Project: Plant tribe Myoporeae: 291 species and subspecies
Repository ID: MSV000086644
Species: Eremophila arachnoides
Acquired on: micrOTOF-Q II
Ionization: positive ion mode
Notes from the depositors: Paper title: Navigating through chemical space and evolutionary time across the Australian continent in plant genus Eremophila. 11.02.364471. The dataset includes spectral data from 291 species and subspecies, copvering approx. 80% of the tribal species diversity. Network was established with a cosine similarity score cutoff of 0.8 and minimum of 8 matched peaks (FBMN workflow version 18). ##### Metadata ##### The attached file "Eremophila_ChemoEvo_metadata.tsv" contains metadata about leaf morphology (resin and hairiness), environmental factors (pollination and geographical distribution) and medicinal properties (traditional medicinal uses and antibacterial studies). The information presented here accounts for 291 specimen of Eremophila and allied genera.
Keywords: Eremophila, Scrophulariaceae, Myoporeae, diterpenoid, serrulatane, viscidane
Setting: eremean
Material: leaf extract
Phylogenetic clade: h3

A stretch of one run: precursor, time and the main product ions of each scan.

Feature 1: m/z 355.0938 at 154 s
163.0387 100; 164.0424 11; 135.0409 10; 145.0265 9; 147.0445 5

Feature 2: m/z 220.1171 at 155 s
148.1121 100; 205.1084 20; 174.1240 20; 132.0802 15; 133.0885 15; 149.1127 12; 175.1352 10; 204.0989 8; 121.0699 5; 161.1305 5; 182.1596 4

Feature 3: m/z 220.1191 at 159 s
148.1125 100; 174.1277 27; 132.0811 18; 204.1010 14; 175.1347 13; 133.0932 10; 205.1174 8; 132.1157 7; 150.0860 6; 176.1342 6; 119.0857 5

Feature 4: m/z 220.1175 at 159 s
148.1133 100; 204.1045 23; 132.0792 23; 175.1333 16; 133.0882 14; 205.1070 14; 174.1299 13; 149.1132 12; 207.1277 5; 159.1043 5; 176.1513 5; 106.0682 5; 96.0448 4

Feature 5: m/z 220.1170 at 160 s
148.1134 100; 174.1275 22; 132.0792 14; 133.0888 13; 149.1124 12; 175.1342 11; 205.1086 9; 204.1035 8; 97.0655 5; 206.1108 5

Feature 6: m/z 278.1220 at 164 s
148.1127 100; 85.0285 26; 149.1127 22; 133.0928 6; 218.1225 5

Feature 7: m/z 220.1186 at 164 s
148.1123 100; 174.1273 26; 175.1342 21; 133.0890 13; 132.0791 12; 204.1038 10; 205.1048 9; 149.1178 7; 205.1519 6; 218.1557 4

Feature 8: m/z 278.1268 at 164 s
148.1110 100; 85.0284 22; 149.1144 9; 113.0235 8; 260.1321 8; 133.0859 6

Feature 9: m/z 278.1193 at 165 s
148.1126 100; 85.0281 27; 149.1148 10; 131.0336 7; 113.0244 5; 174.1214 5

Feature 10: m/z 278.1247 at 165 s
148.1128 100; 85.0279 28; 149.1148 13

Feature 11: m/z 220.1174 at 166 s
148.1126 100; 174.1297 24; 132.0801 17; 133.0881 17; 175.1402 15; 205.1072 14; 149.1147 14; 204.0988 10; 205.1429 5; 131.0701 4

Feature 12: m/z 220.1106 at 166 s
148.1120 100; 204.0997 24; 174.1286 18; 133.0858 17; 132.0816 16; 175.1349 16; 149.1143 14; 205.1101 11; 134.0886 4

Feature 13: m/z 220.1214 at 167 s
148.1111 100; 133.0878 15; 174.1302 15; 132.0816 13; 175.1342 11; 204.1063 10; 149.1153 8; 205.1072 6

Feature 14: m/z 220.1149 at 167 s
148.1131 100; 174.1249 21; 133.0896 19; 175.1360 17; 132.0842 14; 149.1155 12; 204.1037 11; 205.1117 11; 93.0696 4; 207.1186 4

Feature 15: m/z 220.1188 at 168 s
148.1127 100; 205.1116 19; 174.1270 16; 133.0899 16; 132.0802 14; 175.1341 14; 204.1031 11; 149.1169 8

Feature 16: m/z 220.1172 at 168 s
148.1118 100; 174.1272 26; 132.0808 19; 175.1355 17; 204.1044 16; 133.0870 10; 205.1141 9; 149.1207 5; 146.0966 5; 134.0945 5; 147.0989 5

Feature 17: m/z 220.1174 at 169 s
148.1123 100; 175.1315 26; 174.1282 23; 132.0833 14; 205.1108 13; 133.0862 10; 218.1276 8; 149.1151 8; 204.1037 6; 159.1063 6

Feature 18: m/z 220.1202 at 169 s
148.1122 100; 174.1266 31; 204.1030 19; 175.1347 17; 133.0859 17; 132.0812 13; 205.1079 12; 149.1155 9; 176.1392 6; 206.1429 5

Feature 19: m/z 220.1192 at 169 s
148.1126 100; 174.1285 18; 204.1024 16; 149.1150 15; 133.0858 11; 175.1366 11; 132.0818 10; 205.1099 9

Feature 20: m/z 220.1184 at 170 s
148.1117 100; 174.1295 18; 175.1356 13; 133.0885 13; 132.0804 11; 205.1099 11; 204.1043 9; 149.1132 9

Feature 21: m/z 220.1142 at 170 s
148.1113 100; 174.1302 18; 175.1354 15; 132.0813 12; 204.1039 10; 133.0877 10; 205.1084 8; 149.1165 6; 176.1409 5

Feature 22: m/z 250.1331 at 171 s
206.1189 100; 188.1092 48; 207.1240 22; 148.1138 13; 248.1674 11; 175.0822 6; 208.1347 6; 111.0845 6; 191.1067 6; 206.1901 5

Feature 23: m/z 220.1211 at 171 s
148.1121 100; 174.1279 15; 133.0890 14; 175.1320 13; 132.0806 11; 149.1158 11; 205.1103 10; 204.1039 8; 146.0964 4

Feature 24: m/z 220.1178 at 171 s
148.1125 100; 174.1291 26; 175.1344 23; 133.0890 17; 132.0793 15; 149.1156 14; 205.1116 9; 204.1026 8; 207.1239 4

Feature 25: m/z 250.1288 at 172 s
206.1157 100; 188.1045 42; 207.1207 20; 189.1051 14; 188.1430 14; 148.1110 8; 93.0680 7; 167.0615 6; 248.1842 5; 160.1135 5

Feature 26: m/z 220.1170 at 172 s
148.1122 100; 175.1338 19; 174.1297 18; 132.0829 14; 133.0861 12; 205.1106 10; 204.1051 9; 149.1178 7

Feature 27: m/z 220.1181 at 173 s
148.1124 100; 132.0797 19; 174.1304 18; 175.1350 16; 204.1035 11; 133.0876 11; 149.1170 11; 205.1073 9; 206.1153 5

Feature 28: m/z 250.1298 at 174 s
206.1186 100; 188.1072 88; 207.1181 20; 189.1096 14; 148.1124 9; 167.0677 7; 192.0902 6; 161.1309 5

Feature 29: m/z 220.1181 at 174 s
148.1125 100; 174.1290 21; 175.1326 20; 204.1031 13; 205.1068 13; 132.0807 13; 149.1137 11; 133.0894 10; 218.1147 5

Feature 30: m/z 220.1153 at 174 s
148.1121 100; 174.1277 21; 132.0797 18; 175.1348 17; 149.1161 14; 204.1029 13; 205.1116 11; 133.0916 9

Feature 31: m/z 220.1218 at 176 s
148.1120 100; 174.1261 26; 133.0880 17; 132.0805 15; 149.1154 12; 175.1354 12; 204.1014 9; 205.1147 8

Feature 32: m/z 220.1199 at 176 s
148.1124 100; 174.1273 21; 175.1321 19; 133.0892 16; 132.0816 12; 149.1148 10; 204.1003 9; 205.1097 9; 146.0923 6

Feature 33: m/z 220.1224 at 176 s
148.1119 100; 175.1344 20; 174.1306 15; 133.0871 13; 204.0994 12; 149.1134 12; 205.1069 10; 132.0827 8

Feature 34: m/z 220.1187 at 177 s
148.1129 100; 174.1279 23; 149.1141 19; 175.1322 17; 133.0889 13; 132.0807 10; 204.1002 9; 205.1093 5; 146.0996 4

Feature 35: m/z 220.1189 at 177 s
148.1120 100; 174.1273 20; 133.0883 13; 175.1380 12; 132.0805 11; 205.1119 11; 149.1158 9; 204.1081 5

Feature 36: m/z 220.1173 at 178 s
148.1122 100; 174.1280 22; 133.0883 17; 204.1041 13; 205.1090 13; 132.0813 12; 149.1155 11; 175.1352 10; 146.0941 6

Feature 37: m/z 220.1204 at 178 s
148.1121 100; 174.1271 22; 132.0806 18; 175.1346 18; 133.0897 17; 204.1026 13; 149.1140 13; 205.1104 12

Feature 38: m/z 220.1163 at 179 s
148.1121 100; 174.1276 24; 175.1360 16; 204.1023 14; 132.0799 14; 205.1094 11; 133.0901 10; 149.1160 6

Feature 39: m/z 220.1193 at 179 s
148.1121 100; 174.1275 19; 175.1340 15; 132.0802 14; 133.0885 14; 204.1007 12; 205.1083 7; 149.1159 6

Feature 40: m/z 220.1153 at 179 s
148.1120 100; 174.1291 18; 133.0883 14; 175.1355 13; 132.0835 11; 149.1131 11; 204.1016 8; 205.1113 7

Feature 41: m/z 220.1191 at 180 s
148.1119 100; 174.1261 29; 175.1334 19; 132.0804 18; 133.0897 17; 149.1134 11; 204.1041 10; 205.1070 9

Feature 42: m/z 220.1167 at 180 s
148.1123 100; 174.1280 19; 175.1366 19; 133.0881 15; 132.0803 12; 204.1023 12; 149.1160 9; 205.1124 8

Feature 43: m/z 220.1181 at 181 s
148.1133 100; 174.1277 25; 175.1349 20; 132.0811 16; 133.0885 15; 149.1144 13; 205.1121 9; 204.1030 9

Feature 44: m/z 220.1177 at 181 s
148.1128 100; 174.1308 21; 133.0870 17; 175.1356 15; 132.0805 15; 204.1033 11; 149.1150 10; 205.1106 10

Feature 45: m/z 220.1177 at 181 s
148.1124 100; 174.1264 19; 175.1348 18; 132.0807 16; 205.1065 15; 133.0918 11; 204.1042 10; 149.1154 10

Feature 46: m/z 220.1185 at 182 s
148.1128 100; 174.1292 20; 133.0901 15; 175.1353 14; 132.0815 12; 149.1152 10; 204.1010 9; 146.0978 6; 205.1106 6

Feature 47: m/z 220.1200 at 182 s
148.1124 100; 174.1278 15; 175.1369 13; 133.0888 12; 132.0819 11; 204.1020 9; 205.1090 8; 149.1205 6

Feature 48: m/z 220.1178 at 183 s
148.1121 100; 174.1269 18; 132.0799 15; 175.1369 13; 204.1048 11; 133.0912 11; 205.1095 7; 149.1167 6

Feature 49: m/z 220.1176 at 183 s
148.1122 100; 174.1275 22; 133.0868 15; 175.1359 15; 132.0807 14; 205.1076 11; 204.1038 10; 149.1159 9; 146.0942 5

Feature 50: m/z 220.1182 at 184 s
148.1124 100; 174.1260 30; 175.1358 19; 133.0886 15; 132.0837 12; 149.1144 12; 204.1031 11; 205.1110 10

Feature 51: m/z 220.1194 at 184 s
148.1124 100; 174.1270 20; 132.0817 15; 175.1362 14; 133.0881 14; 149.1154 13; 204.1008 11; 205.1100 7

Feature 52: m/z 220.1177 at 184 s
148.1123 100; 175.1353 18; 174.1293 16; 132.0809 15; 204.1035 14; 133.0886 13; 149.1161 8; 205.1097 7

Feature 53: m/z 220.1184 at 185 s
148.1121 100; 174.1277 21; 175.1353 12; 132.0798 11; 133.0883 10; 204.1018 10; 149.1166 8; 205.1123 7

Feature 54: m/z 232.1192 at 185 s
148.1152 100; 214.1204 29; 101.0601 20; 217.1196 18; 95.0808 17; 186.1265 16; 230.1293 15; 170.1017 15

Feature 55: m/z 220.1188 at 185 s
148.1119 100; 174.1312 18; 175.1355 15; 133.0883 14; 149.1169 14; 132.0799 13; 204.1044 12; 205.1085 11

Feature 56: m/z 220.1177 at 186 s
148.1124 100; 174.1286 23; 175.1331 20; 132.0809 16; 133.0883 13; 204.1022 13; 149.1154 11; 205.1132 10

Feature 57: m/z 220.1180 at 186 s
148.1120 100; 174.1267 20; 132.0803 14; 175.1355 13; 133.0895 12; 204.1016 10; 149.1179 7; 205.1105 6

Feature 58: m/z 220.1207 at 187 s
148.1119 100; 174.1288 21; 133.0880 16; 175.1354 15; 132.0808 15; 149.1168 13; 205.1099 10; 204.1024 8

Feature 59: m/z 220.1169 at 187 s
148.1122 100; 174.1297 18; 175.1381 14; 132.0804 14; 133.0889 12; 204.1034 11; 205.1128 10; 149.1145 9

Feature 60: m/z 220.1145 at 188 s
148.1127 100; 174.1279 21; 175.1363 14; 132.0815 13; 133.0886 12; 149.1142 11; 204.0986 11; 205.1149 7

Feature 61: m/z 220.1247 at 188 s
148.1120 100; 174.1271 18; 133.0893 17; 175.1355 16; 149.1149 12; 205.1077 12; 204.1024 10; 132.0810 8; 146.0945 4

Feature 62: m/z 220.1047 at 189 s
148.1124 100; 133.0878 20; 174.1277 20; 132.0819 16; 175.1379 13; 149.1162 9; 204.1025 9; 205.1107 8

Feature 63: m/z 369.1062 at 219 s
177.0538 100; 145.0309 18; 178.0589 15; 117.0369 4

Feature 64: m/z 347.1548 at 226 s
185.1180 100; 81.0704 23; 121.0994 21; 139.1101 18; 186.1229 16; 167.1051 13; 93.0689 8; 148.1186 8; 109.1016 8; 145.0489 6; 85.0282 6; 123.1210 5; 80.0623 4; 330.2052 4

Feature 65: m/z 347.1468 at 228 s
185.1165 100; 81.0694 25; 121.1036 19; 139.1146 15; 186.1240 13; 148.1170 11; 95.0873 8; 181.0874 7; 93.0696 6; 167.1080 6; 133.1016 5; 85.0277 5; 273.0695 5; 137.0555 4

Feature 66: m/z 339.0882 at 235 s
147.0446 100; 177.0548 35; 148.0500 17; 119.0475 16; 145.0290 10; 85.0294 9; 149.0554 9; 165.0504 7; 131.1037 5; 137.0609 5; 87.0423 5

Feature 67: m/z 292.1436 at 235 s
148.1141 100; 274.1414 27; 99.0445 17; 131.0477 16; 132.0773 13; 91.0527 12; 230.1502 12; 188.0902 12

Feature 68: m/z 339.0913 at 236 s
147.0445 100; 177.0538 30; 148.0514 12; 145.0295 11; 119.0495 7; 81.0331 6; 178.0626 6; 99.0383 4

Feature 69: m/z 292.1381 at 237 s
148.1130 100; 149.1167 17; 274.1357 14; 99.0461 12; 133.0899 9; 121.0984 8; 274.1975 8

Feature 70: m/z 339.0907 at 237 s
147.0442 100; 177.0577 25; 148.0469 12; 119.0476 10; 163.0387 10; 91.0545 5; 178.0667 5; 145.0295 5; 109.0288 4

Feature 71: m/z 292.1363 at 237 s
148.1123 100; 99.0478 24; 274.1456 13; 227.1092 11

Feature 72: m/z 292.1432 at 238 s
148.1129 100; 99.0436 28; 146.0964 22; 274.1397 21; 103.0552 12; 128.1377 10; 149.1193 9

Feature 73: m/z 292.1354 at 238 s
148.1133 100; 99.0454 16; 274.1350 11; 146.0946 11; 150.1232 9; 71.0489 8; 132.0791 8; 148.0611 8

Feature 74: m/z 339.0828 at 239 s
147.0439 100; 177.0557 23; 145.0278 13; 119.0500 10; 163.0368 4; 81.0320 4; 148.0584 4

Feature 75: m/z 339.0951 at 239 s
147.0443 100; 177.0564 22; 148.0478 14; 119.0515 10; 145.0297 10; 163.0381 7; 148.0871 5

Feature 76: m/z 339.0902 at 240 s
147.0442 100; 177.0586 32; 145.0294 15; 148.0460 13; 119.0469 9; 163.0405 7; 91.0521 7; 178.0536 5; 165.0527 5; 111.0460 5

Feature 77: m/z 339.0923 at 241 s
147.0437 100; 177.0549 29; 145.0275 13; 119.0471 10; 148.0475 6

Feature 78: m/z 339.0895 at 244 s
147.0441 100; 177.0542 16; 148.0469 13; 145.0264 10; 119.0482 8; 91.0503 4

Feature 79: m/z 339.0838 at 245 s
147.0443 100; 177.0566 16; 148.0480 11; 119.0477 8

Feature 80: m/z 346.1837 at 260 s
148.1133 100; 181.0839 23; 149.1131 15; 81.0697 14; 109.0647 14; 91.0591 14; 135.0775 13; 107.0821 11; 177.0588 11; 137.0568 10; 344.2443 9; 137.0905 8; 163.0839 8

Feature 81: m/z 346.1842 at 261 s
148.1126 100; 181.0871 27; 135.0786 15; 81.0684 14; 149.1179 13; 109.0755 10; 344.2181 9; 185.1569 7; 167.1205 7; 121.0683 6

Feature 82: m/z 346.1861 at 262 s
148.1122 100; 149.1135 23; 181.0874 19; 163.0739 14; 121.0620 10; 109.0656 9; 135.0849 9; 81.0704 8; 110.1018 7; 260.1731 7; 278.0919 7

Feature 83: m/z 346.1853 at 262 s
148.1125 100; 121.0642 19; 181.0850 18; 135.0784 17; 163.0776 15; 107.0837 14; 81.0685 11; 177.0466 10; 149.1217 9; 183.0738 9

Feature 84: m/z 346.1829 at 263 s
148.1127 100; 135.0823 18; 181.0860 15; 109.0659 13; 153.0960 8; 163.0739 7; 81.0708 6; 344.1836 6; 149.1199 5

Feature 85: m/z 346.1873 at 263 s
148.1125 100; 109.0642 11; 135.0847 11; 181.0890 10; 149.1101 9; 163.0775 6; 330.1880 6; 107.0885 5; 145.0257 5; 153.1345 5; 253.1662 5; 269.1208 5

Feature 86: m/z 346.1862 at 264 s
148.1125 100; 181.0860 26; 149.1135 14; 81.0689 13; 107.0924 9; 182.0899 9; 121.0630 8; 163.0780 8; 327.0833 8; 109.0660 7; 135.0883 6; 182.1203 6; 134.0791 6; 344.1684 5

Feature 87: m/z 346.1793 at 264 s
148.1129 100; 149.1168 14; 135.0779 12; 109.0603 11; 182.0857 10; 151.0760 10; 81.0698 9; 181.0956 9; 164.0981 7; 137.0554 7; 93.0648 6; 163.0916 6; 199.0791 5

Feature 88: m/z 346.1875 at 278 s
148.1118 100; 135.0786 24; 81.0669 23; 181.0884 19; 163.0782 16; 149.1154 15; 328.1862 8; 177.0530 7; 278.2128 7; 263.7711 7; 151.0776 7

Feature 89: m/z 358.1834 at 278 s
191.1307 100; 177.0539 90; 145.0298 36; 330.2035 32; 137.0604 27; 197.1080 23; 331.2684 20

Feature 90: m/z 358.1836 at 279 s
191.1311 100; 177.0545 90; 197.1146 24; 190.1172 24; 270.1649 20; 145.0322 19; 217.0854 19

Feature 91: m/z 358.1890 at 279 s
191.1309 100; 177.0564 66; 190.1203 40; 192.1375 37; 314.2304 32; 330.2104 25; 197.1177 21; 112.1124 20; 133.1059 19; 70.0620 16
